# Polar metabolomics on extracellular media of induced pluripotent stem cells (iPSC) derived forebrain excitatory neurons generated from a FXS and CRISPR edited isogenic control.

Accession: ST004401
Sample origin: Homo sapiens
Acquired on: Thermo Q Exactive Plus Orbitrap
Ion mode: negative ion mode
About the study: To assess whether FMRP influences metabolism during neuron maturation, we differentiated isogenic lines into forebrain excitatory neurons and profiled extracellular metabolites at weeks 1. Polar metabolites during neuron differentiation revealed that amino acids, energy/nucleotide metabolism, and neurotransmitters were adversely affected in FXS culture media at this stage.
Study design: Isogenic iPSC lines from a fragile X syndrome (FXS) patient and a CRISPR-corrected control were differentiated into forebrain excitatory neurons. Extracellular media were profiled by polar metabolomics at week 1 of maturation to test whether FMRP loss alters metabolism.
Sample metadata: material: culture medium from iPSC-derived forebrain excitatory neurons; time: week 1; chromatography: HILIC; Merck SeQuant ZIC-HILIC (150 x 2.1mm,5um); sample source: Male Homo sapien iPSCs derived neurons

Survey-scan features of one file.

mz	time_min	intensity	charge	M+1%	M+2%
580.183	7.97	3.2e4	1	31	19
237.091	7.99	2.5e5	-	-	-
158.046	7.99	1.7e5	-	-	-
210.078	7.99	1.7e5	-	-	-
200.053	7.99	1.6e5	-	-	-
225.089	7.99	1.6e5	-	-	-
228.089	7.99	1.6e5	-	-	-
281.073	7.99	1.4e5	-	-	-
212.053	7.99	1.2e5	-	-	-
142.040	7.99	1.1e5	-	-	-
158.035	7.99	1.1e5	-	-	-
147.030	7.99	1.0e5	-	-	-
226.073	7.99	1.0e5	-	-	-
169.051	7.99	1.0e5	-	-	-
182.046	7.99	9.6e4	-	-	-
135.030	7.99	9.3e4	-	-	-
199.062	7.99	9.1e4	-	-	-
185.046	7.99	8.3e4	-	-	-
118.057	7.99	7.1e4	-	-	-
223.073	7.99	7.0e4	-	-	-
229.084	7.99	7.0e4	-	-	-
252.100	7.99	6.3e4	-	-	-
267.100	7.99	6.2e4	-	-	-
298.128	7.99	5.3e4	-	-	-
230.068	7.99	5.3e4	-	-	-
180.033	7.99	5.2e4	-	-	-
180.066	7.99	5.0e4	-	-	-
267.066	7.99	4.4e4	-	-	-
220.083	7.99	4.3e4	-	-	-
264.100	7.99	4.0e4	-	-	-
192.066	7.99	4.0e4	-	-	-
254.105	7.99	3.7e4	-	-	-
270.111	7.99	3.7e4	-	-	-
227.093	7.99	3.7e4	-	-	-
240.100	7.99	3.6e4	-	-	-
280.096	7.99	3.6e4	-	-	-
227.068	7.99	3.6e4	-	-	-
439.142	7.99	3.4e4	1	23	-
103.039	7.99	3.2e4	-	-	-
284.127	7.99	3.0e4	-	-	-
303.055	8.01	3.7e4	-	-	-
281.061	8.01	3.3e4	-	-	-
82.040	8.04	2.8e5	-	-	-
271.091	8.04	1.7e5	1	9	-
164.046	8.04	1.3e5	-	-	-
94.003	8.04	1.3e5	-	-	-
100.039	8.04	1.2e5	-	-	-
188.057	8.04	1.2e5	-	-	-
76.003	8.04	1.1e5	-	-	-
135.030	8.04	1.1e5	-	-	-
150.030	8.04	1.1e5	-	-	-
139.050	8.04	9.3e4	-	-	-
135.067	8.04	7.2e4	-	-	-
79.029	8.04	6.3e4	-	-	-
123.030	8.04	5.0e4	-	-	-
84.019	8.04	4.6e4	-	-	-
100.003	8.04	4.3e4	-	-	-
149.035	8.04	4.2e4	-	-	-
262.094	8.04	3.7e4	-	-	-
126.030	8.04	3.7e4	-	-	-
115.050	8.04	3.5e4	-	-	-
215.056	8.04	3.3e4	-	-	-
206.068	8.04	3.2e4	-	-	-
390.137	8.04	3.2e4	-	-	-
541.024	8.04	3.2e4	-	-	-
137.035	8.06	2.6e5	-	-	-
149.046	8.06	2.5e5	-	-	-
177.077	8.06	2.2e5	-	-	-
146.035	8.06	1.8e5	-	-	-
190.073	8.06	1.7e5	-	-	-
108.056	8.06	1.3e5	-	-	-
134.071	8.06	1.2e5	-	-	-
162.078	8.06	1.0e5	-	-	-
159.030	8.06	9.6e4	-	-	-
96.055	8.06	8.6e4	-	-	-
158.071	8.06	8.5e4	-	-	-
148.062	8.06	7.3e4	-	-	-
140.046	8.06	7.2e4	-	-	-
215.093	8.06	6.6e4	-	-	-
329.040	8.06	6.5e4	-	-	-
135.019	8.06	6.4e4	-	-	-
180.077	8.06	6.3e4	-	-	-
217.072	8.06	6.2e4	-	-	-
172.051	8.06	5.8e4	-	-	-
211.097	8.06	5.7e4	-	-	-
172.070	8.06	5.6e4	-	-	-
98.035	8.06	5.4e4	-	-	-
170.046	8.06	5.0e4	-	-	-
196.072	8.06	5.0e4	-	-	-
108.032	8.06	4.7e4	-	-	-
144.019	8.06	4.4e4	-	-	-
119.043	8.06	4.2e4	-	-	-
317.085	8.06	4.1e4	-	-	-
226.084	8.06	3.9e4	-	-	-
249.089	8.06	3.9e4	-	-	-
239.068	8.06	3.9e4	-	-	-
238.085	8.06	3.4e4	-	-	-
118.091	8.06	3.4e4	-	-	-
307.103	8.09	9.2e4	1	21	-
94.037	8.09	4.2e4	-	-	-
